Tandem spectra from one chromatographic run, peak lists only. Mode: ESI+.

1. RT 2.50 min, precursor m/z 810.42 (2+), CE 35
736.59 : 1.00, 679.83 : 0.32, 680.50 : 0.22, 1164.52 : 0.16, 722.70 : 0.16, 788.52 : 0.11, 1165.56 : 0.11, 787.82 : 0.10, 665.86 : 0.08, 737.45 : 0.08, 793.17 : 0.08, 666.53 : 0.07, 1221.59 : 0.07, 1065.51 : 0.07, 727.78 : 0.05, 1222.65 : 0.05, 994.49 : 0.04, 1066.54 : 0.04, 794.04 : 0.03, 801.60 : 0.03, 308.26 : 0.02, 995.61 : 0.02

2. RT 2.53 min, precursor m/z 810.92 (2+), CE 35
736.60 : 1.00, 680.08 : 0.54, 788.11 : 0.19, 1164.54 : 0.18, 722.61 : 0.15, 1065.49 : 0.09, 1165.58 : 0.08, 1221.56 : 0.08, 666.47 : 0.08, 737.47 : 0.07, 665.83 : 0.07, 728.09 : 0.05, 801.72 : 0.04, 994.45 : 0.04, 793.42 : 0.04, 1066.50 : 0.04, 1222.66 : 0.04, 794.08 : 0.04, 680.94 : 0.04, 792.79 : 0.03, 789.06 : 0.02, 995.49 : 0.02, 308.23 : 0.02, 456.22 : 0.02

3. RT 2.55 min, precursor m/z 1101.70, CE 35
665.39 : 1.00, 1083.59 : 0.32, 647.37 : 0.28, 1043.48 : 0.16, 485.31 : 0.16, 607.41 : 0.10, 486.18 : 0.06, 339.26 : 0.06, 892.41 : 0.05, 891.49 : 0.05, 1073.42 : 0.05, 988.45 : 0.05, 664.79 : 0.05, 970.53 : 0.05, 873.60 : 0.04, 632.33 : 0.04, 391.30 : 0.04, 745.38 : 0.03, 637.55 : 0.03, 859.36 : 0.03, 712.37 : 0.03, 598.23 : 0.03, 504.43 : 0.03, 536.20 : 0.02, 619.43 : 0.02

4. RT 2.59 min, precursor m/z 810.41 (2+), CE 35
736.61 : 1.00, 679.78 : 0.28, 680.47 : 0.25, 1164.52 : 0.16, 788.50 : 0.12, 722.59 : 0.12, 787.84 : 0.09, 793.26 : 0.09, 737.45 : 0.09, 665.82 : 0.08, 1165.56 : 0.08, 1065.51 : 0.08, 1221.60 : 0.07, 666.52 : 0.07, 727.70 : 0.05, 1222.66 : 0.05, 794.09 : 0.04, 801.61 : 0.04, 994.45 : 0.03, 1066.48 : 0.03, 308.27 : 0.03, 1166.71 : 0.02

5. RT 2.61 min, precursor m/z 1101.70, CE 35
665.42 : 1.00, 647.24 : 0.33, 1083.65 : 0.31, 1043.51 : 0.19, 485.27 : 0.17, 607.29 : 0.11, 339.27 : 0.10, 486.14 : 0.08, 891.36 : 0.08, 664.81 : 0.07, 970.52 : 0.05, 598.27 : 0.04, 514.28 : 0.04, 632.47 : 0.04, 536.26 : 0.04, 745.27 : 0.04, 504.26 : 0.04, 892.35 : 0.03, 391.17 : 0.03, 619.49 : 0.03, 834.50 : 0.02, 357.15 : 0.02, 874.00 : 0.02

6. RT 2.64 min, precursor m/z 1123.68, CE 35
1065.62 : 1.00, 1105.66 : 0.24, 994.61 : 0.07, 1095.64 : 0.03, 1037.66 : 0.03, 1066.62 : 0.03, 863.44 : 0.02

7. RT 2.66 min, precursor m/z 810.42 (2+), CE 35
736.61 : 1.00, 680.04 : 0.47, 788.13 : 0.17, 1164.54 : 0.16, 722.64 : 0.13, 666.08 : 0.12, 737.45 : 0.09, 1165.57 : 0.09, 793.16 : 0.08, 1221.51 : 0.07, 1065.50 : 0.07, 680.93 : 0.06, 727.78 : 0.05, 1066.48 : 0.04, 1222.56 : 0.04, 994.48 : 0.03, 788.94 : 0.03, 801.66 : 0.02, 456.23 : 0.02, 793.91 : 0.02, 308.15 : 0.02

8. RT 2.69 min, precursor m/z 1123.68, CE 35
1065.62 : 1.00, 1105.67 : 0.23, 994.57 : 0.08, 1037.63 : 0.04, 1095.62 : 0.04, 1066.66 : 0.03, 863.57 : 0.02

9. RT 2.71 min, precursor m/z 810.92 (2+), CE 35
736.59 : 1.00, 679.87 : 0.37, 680.51 : 0.25, 788.14 : 0.20, 1164.58 : 0.20, 666.08 : 0.15, 722.63 : 0.15, 1221.56 : 0.09, 1165.59 : 0.09, 793.56 : 0.08, 737.47 : 0.08, 1065.48 : 0.08, 727.74 : 0.05, 994.47 : 0.05, 1222.58 : 0.04, 801.69 : 0.04, 1066.51 : 0.03, 308.25 : 0.03, 792.86 : 0.03, 456.28 : 0.02, 671.20 : 0.02, 728.47 : 0.02, 1166.68 : 0.02

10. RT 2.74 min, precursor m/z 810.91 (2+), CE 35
736.57 : 1.00, 680.07 : 0.48, 666.16 : 0.16, 788.13 : 0.16, 1164.54 : 0.16, 737.42 : 0.12, 1165.54 : 0.10, 793.24 : 0.09, 1065.46 : 0.09, 723.07 : 0.07, 1221.58 : 0.06, 722.34 : 0.05, 727.59 : 0.05, 1222.59 : 0.04, 680.94 : 0.04, 994.47 : 0.04, 1066.55 : 0.03, 1166.59 : 0.03, 788.95 : 0.03, 801.62 : 0.02, 728.51 : 0.02, 794.02 : 0.02, 666.94 : 0.02, 308.12 : 0.02

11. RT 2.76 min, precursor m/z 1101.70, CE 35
665.30 : 1.00, 1083.67 : 0.36, 647.33 : 0.32, 1043.50 : 0.21, 485.31 : 0.19, 486.26 : 0.11, 607.36 : 0.10, 339.21 : 0.08, 892.43 : 0.07, 891.54 : 0.07, 970.50 : 0.05, 632.31 : 0.05, 514.37 : 0.04, 745.26 : 0.04, 391.29 : 0.03, 988.39 : 0.03, 637.29 : 0.03, 504.30 : 0.03, 357.22 : 0.02, 834.39 : 0.02, 598.41 : 0.02, 536.36 : 0.02

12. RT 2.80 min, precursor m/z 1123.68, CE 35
1065.63 : 1.00, 1105.66 : 0.25, 994.58 : 0.07, 1037.65 : 0.04, 1095.66 : 0.03, 1066.67 : 0.03, 863.52 : 0.02

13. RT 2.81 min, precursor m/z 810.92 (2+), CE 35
736.40 : 1.00, 737.02 : 0.70, 679.81 : 0.47, 680.49 : 0.41, 1164.53 : 0.25, 787.95 : 0.20, 665.90 : 0.14, 722.43 : 0.13, 793.63 : 0.13, 1165.55 : 0.13, 788.57 : 0.12, 723.05 : 0.11, 1221.54 : 0.10, 1065.53 : 0.10, 666.64 : 0.08, 1066.43 : 0.08, 727.67 : 0.07, 1222.58 : 0.06, 994.47 : 0.06, 801.68 : 0.04, 308.25 : 0.04, 792.78 : 0.04, 439.22 : 0.04, 456.23 : 0.03, 1166.65 : 0.03, 555.36 : 0.03, 995.44 : 0.03, 780.51 : 0.02

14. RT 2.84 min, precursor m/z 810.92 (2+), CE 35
736.60 : 1.00, 679.87 : 0.29, 680.52 : 0.24, 1164.55 : 0.16, 722.62 : 0.14, 666.08 : 0.13, 787.86 : 0.11, 788.64 : 0.09, 1165.54 : 0.09, 737.45 : 0.08, 1221.56 : 0.07, 1065.50 : 0.07, 793.19 : 0.06, 1222.58 : 0.05, 1066.53 : 0.04, 727.71 : 0.04, 994.44 : 0.04, 794.03 : 0.03, 801.45 : 0.02, 1166.54 : 0.02, 308.17 : 0.02

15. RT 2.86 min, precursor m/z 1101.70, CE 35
665.39 : 1.00, 1083.65 : 0.31, 647.24 : 0.24, 1043.54 : 0.17, 485.33 : 0.17, 607.28 : 0.10, 892.39 : 0.06, 970.47 : 0.06, 859.24 : 0.05, 486.34 : 0.04, 891.50 : 0.04, 339.26 : 0.04, 1073.52 : 0.04, 372.35 : 0.03, 988.54 : 0.03, 391.24 : 0.03, 357.29 : 0.03, 504.28 : 0.03, 598.34 : 0.03, 619.44 : 0.02, 745.50 : 0.02

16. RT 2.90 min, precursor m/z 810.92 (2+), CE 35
736.58 : 1.00, 679.81 : 0.31, 680.46 : 0.29, 788.11 : 0.18, 1164.55 : 0.15, 1165.50 : 0.10, 737.45 : 0.10, 793.16 : 0.09, 722.44 : 0.08, 665.83 : 0.08, 1221.57 : 0.08, 1065.47 : 0.07, 666.64 : 0.06, 1222.63 : 0.05, 723.17 : 0.05, 1066.49 : 0.04, 994.46 : 0.04, 727.67 : 0.04, 794.08 : 0.04, 308.20 : 0.03, 801.55 : 0.03, 788.95 : 0.03, 1166.60 : 0.03

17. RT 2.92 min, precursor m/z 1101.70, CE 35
665.28 : 1.00, 647.36 : 0.29, 1083.67 : 0.27, 1043.58 : 0.14, 485.27 : 0.12, 607.29 : 0.11, 891.45 : 0.08, 486.29 : 0.08, 504.25 : 0.05, 970.43 : 0.04, 892.47 : 0.04, 1042.93 : 0.04, 391.37 : 0.04, 632.38 : 0.03, 988.49 : 0.03, 619.23 : 0.03, 339.28 : 0.03, 598.47 : 0.03, 1089.63 : 0.03, 514.28 : 0.02, 745.43 : 0.02, 859.52 : 0.02, 833.49 : 0.02

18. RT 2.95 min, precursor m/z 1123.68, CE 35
1065.66 : 1.00, 1105.67 : 0.25, 994.60 : 0.07, 1037.67 : 0.04, 1095.68 : 0.04, 1066.72 : 0.03, 863.54 : 0.03

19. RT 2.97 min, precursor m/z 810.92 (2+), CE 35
736.37 : 1.00, 680.08 : 0.83, 737.00 : 0.73, 1164.53 : 0.29, 722.62 : 0.24, 788.50 : 0.23, 787.89 : 0.14, 1165.63 : 0.14, 665.88 : 0.14, 793.22 : 0.14, 1221.53 : 0.11, 1065.50 : 0.11, 666.51 : 0.09, 727.72 : 0.09, 1222.62 : 0.08, 1066.50 : 0.08, 994.45 : 0.07, 680.93 : 0.07, 793.97 : 0.05, 801.76 : 0.04, 308.22 : 0.04, 995.51 : 0.04, 538.36 : 0.04, 723.56 : 0.03, 1358.65 : 0.03, 456.33 : 0.03, 439.26 : 0.03, 671.28 : 0.03

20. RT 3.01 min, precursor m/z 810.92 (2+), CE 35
736.59 : 1.00, 680.06 : 0.54, 1164.53 : 0.17, 666.09 : 0.14, 788.51 : 0.14, 787.82 : 0.11, 1165.55 : 0.11, 737.47 : 0.10, 793.24 : 0.08, 722.39 : 0.08, 1221.54 : 0.07, 1065.48 : 0.07, 727.96 : 0.06, 723.12 : 0.06, 680.95 : 0.06, 994.49 : 0.05, 1222.58 : 0.05, 1066.53 : 0.04, 801.74 : 0.03, 308.20 : 0.02, 793.89 : 0.02, 995.61 : 0.02, 439.22 : 0.02, 1166.55 : 0.02

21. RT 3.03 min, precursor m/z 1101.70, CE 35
665.31 : 1.00, 647.26 : 0.34, 1083.57 : 0.32, 485.31 : 0.23, 1043.38 : 0.22, 607.22 : 0.09, 970.50 : 0.08, 486.36 : 0.08, 339.23 : 0.07, 891.44 : 0.07, 988.45 : 0.06, 892.27 : 0.04, 859.47 : 0.04, 391.21 : 0.04, 745.59 : 0.03, 712.44 : 0.02, 1073.48 : 0.02, 504.16 : 0.02

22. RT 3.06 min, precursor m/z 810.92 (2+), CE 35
736.58 : 1.00, 680.05 : 0.53, 788.11 : 0.18, 1164.54 : 0.16, 666.05 : 0.15, 722.66 : 0.14, 1165.57 : 0.09, 793.40 : 0.09, 737.46 : 0.07, 1065.51 : 0.07, 1221.58 : 0.07, 680.97 : 0.05, 1222.65 : 0.04, 727.61 : 0.04, 994.36 : 0.04, 1066.58 : 0.03, 801.72 : 0.03, 308.26 : 0.02, 789.03 : 0.02, 1166.55 : 0.02

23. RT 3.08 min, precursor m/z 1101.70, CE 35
665.29 : 1.00, 647.34 : 0.29, 1083.56 : 0.26, 485.33 : 0.18, 1043.49 : 0.14, 607.34 : 0.09, 486.22 : 0.08, 891.34 : 0.07, 892.35 : 0.07, 504.30 : 0.07, 970.47 : 0.06, 339.22 : 0.05, 988.38 : 0.05, 598.41 : 0.04, 514.40 : 0.04, 1073.50 : 0.03, 745.31 : 0.03, 632.34 : 0.03, 391.10 : 0.03, 859.41 : 0.03, 357.18 : 0.02, 1042.80 : 0.02

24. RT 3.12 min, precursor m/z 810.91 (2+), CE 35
736.38 : 1.00, 737.00 : 0.65, 680.47 : 0.46, 679.82 : 0.41, 788.11 : 0.26, 1164.53 : 0.26, 722.65 : 0.20, 793.31 : 0.12, 1165.57 : 0.12, 665.77 : 0.12, 1221.59 : 0.11, 666.52 : 0.11, 1065.51 : 0.10, 994.49 : 0.07, 727.67 : 0.06, 1066.55 : 0.06, 1222.60 : 0.06, 794.09 : 0.05, 308.19 : 0.04, 1166.69 : 0.03, 456.26 : 0.03, 995.56 : 0.03, 723.47 : 0.03, 728.58 : 0.03, 555.35 : 0.03, 789.10 : 0.03, 801.97 : 0.02, 681.62 : 0.02

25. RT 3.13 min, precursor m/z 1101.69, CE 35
665.29 : 1.00, 1083.65 : 0.28, 647.36 : 0.26, 1043.56 : 0.19, 485.23 : 0.14, 892.42 : 0.10, 607.33 : 0.09, 486.21 : 0.08, 339.28 : 0.07, 988.60 : 0.06, 891.30 : 0.05, 391.19 : 0.04, 859.48 : 0.04, 970.73 : 0.03, 745.33 : 0.03, 1073.49 : 0.03, 504.19 : 0.03, 598.37 : 0.03, 874.33 : 0.03, 357.29 : 0.02, 619.55 : 0.02

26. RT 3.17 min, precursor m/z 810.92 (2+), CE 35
736.63 : 1.00, 680.12 : 0.57, 1164.54 : 0.17, 666.10 : 0.15, 787.91 : 0.11, 1165.58 : 0.10, 788.53 : 0.09, 722.46 : 0.09, 1221.56 : 0.08, 793.12 : 0.08, 1065.51 : 0.07, 723.06 : 0.07, 1222.61 : 0.05, 994.44 : 0.05, 728.02 : 0.04, 1066.53 : 0.04, 793.97 : 0.03, 308.24 : 0.03, 802.05 : 0.02

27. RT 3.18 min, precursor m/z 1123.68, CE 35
1065.63 : 1.00, 1105.68 : 0.25, 994.61 : 0.06, 1095.75 : 0.04, 1037.66 : 0.03, 1066.67 : 0.03, 863.56 : 0.02

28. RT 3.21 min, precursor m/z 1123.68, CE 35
1065.65 : 1.00, 1105.64 : 0.25, 994.61 : 0.06, 1095.62 : 0.03, 1037.62 : 0.03, 1066.71 : 0.03, 863.47 : 0.02

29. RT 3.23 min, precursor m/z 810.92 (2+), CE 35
736.37 : 1.00, 737.01 : 0.76, 679.89 : 0.55, 680.51 : 0.39, 1164.51 : 0.28, 788.14 : 0.28, 722.60 : 0.24, 666.10 : 0.22, 1165.55 : 0.14, 1065.53 : 0.13, 1221.61 : 0.12, 793.20 : 0.10, 727.73 : 0.08, 1222.64 : 0.07, 1066.56 : 0.06, 794.04 : 0.06, 994.44 : 0.05, 801.69 : 0.05, 308.23 : 0.04, 788.97 : 0.04, 671.31 : 0.03, 538.30 : 0.03, 555.39 : 0.03, 1166.54 : 0.03, 995.56 : 0.03, 1358.61 : 0.02, 609.29 : 0.02, 456.21 : 0.02

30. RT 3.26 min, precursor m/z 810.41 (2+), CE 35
736.61 : 1.00, 680.08 : 0.56, 788.09 : 0.17, 1164.54 : 0.17, 722.69 : 0.15, 1165.53 : 0.10, 665.83 : 0.09, 737.44 : 0.09, 666.47 : 0.08, 1065.51 : 0.08, 1221.57 : 0.07, 793.13 : 0.06, 680.94 : 0.05, 727.71 : 0.05, 1222.59 : 0.04, 801.61 : 0.04, 994.50 : 0.04, 1066.51 : 0.03, 788.91 : 0.03, 793.96 : 0.03, 308.20 : 0.02, 780.35 : 0.02, 456.20 : 0.02, 723.45 : 0.02

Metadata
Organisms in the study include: Glycyrrhiza glabra, Glycyrrhiza pallidiflora, Glycyrrhiza uralensis
Instrument: LTQ-FT (Thermo Fisher Scientific)
Sample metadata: tissue: leaf; organism: Glycyrrhiza pallidiflora; isolate: KDRI2022_SE34_GP0001
Data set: Comparison of leaf metabolits among Glycyrrhiza species
